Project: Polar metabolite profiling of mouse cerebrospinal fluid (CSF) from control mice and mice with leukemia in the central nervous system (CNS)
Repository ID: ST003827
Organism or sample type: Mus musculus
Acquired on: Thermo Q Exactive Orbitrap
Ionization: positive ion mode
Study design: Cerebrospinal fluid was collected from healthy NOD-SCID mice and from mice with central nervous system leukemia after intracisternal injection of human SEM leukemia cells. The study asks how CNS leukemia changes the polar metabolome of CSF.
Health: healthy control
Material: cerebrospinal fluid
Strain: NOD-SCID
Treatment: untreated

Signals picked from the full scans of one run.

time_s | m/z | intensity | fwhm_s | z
11 | 141.138 | 1.9e6 | 18 | -
19 | 104.070 | 1.4e6 | 6 | -
20 | 74.113 | 2.6e5 | 19 | -
22 | 149.013 | 2.0e5 | 52 | -
23 | 146.980 | 1.2e6 | 93 | -
25 | 118.086 | 2.3e6 | 16 | -
25 | 104.070 | 1.4e6 | 7 | -
35 | 130.159 | 2.5e6 | 19 | -
35 | 118.086 | 2.4e6 | 30 | -
35 | 104.070 | 1.4e6 | 18 | -
38 | 74.080 | 2.1e5 | 22 | -
47 | 300.169 | 2.7e5 | 63 | -
53 | 272.137 | 2.5e5 | 67 | -
55 | 130.159 | 1.8e6 | 22 | -
56 | 104.070 | 1.3e6 | 10 | -
62 | 118.086 | 2.3e6 | 13 | -
74 | 88.076 | 9.0e5 | 42 | 1
77 | 118.086 | 2.3e6 | 40 | -
79 | 145.170 | 2.9e5 | 29 | -
80 | 130.159 | 1.5e6 | 11 | -
83 | 124.087 | 8.8e5 | 76 | -
83 | 85.076 | 5.3e5 | 7 | -
92 | 102.128 | 1.2e6 | 23 | -
95 | 113.107 | 1.5e6 | 23 | -
97 | 328.199 | 6.2e5 | 10 | 3
97 | 520.798 | 1.8e5 | 7 | -
98 | 357.214 | 7.8e5 | 10 | 2
98 | 491.795 | 7.1e5 | 11 | 2
98 | 384.581 | 3.1e5 | 10 | 3
100 | 628.193 | 1.9e6 | 11 | 1
100 | 702.211 | 1.5e6 | 11 | 1
100 | 484.787 | 1.1e6 | 13 | 2
100 | 441.787 | 1.1e6 | 10 | 2
100 | 379.208 | 9.9e5 | 10 | 2
100 | 323.527 | 9.4e5 | 11 | 3
100 | 294.860 | 7.9e5 | 8 | 3
100 | 850.248 | 7.5e5 | 13 | 1
100 | 463.781 | 6.7e5 | 13 | 2
100 | 512.415 | 4.7e5 | 16 | -
100 | 309.523 | 4.7e5 | 10 | -
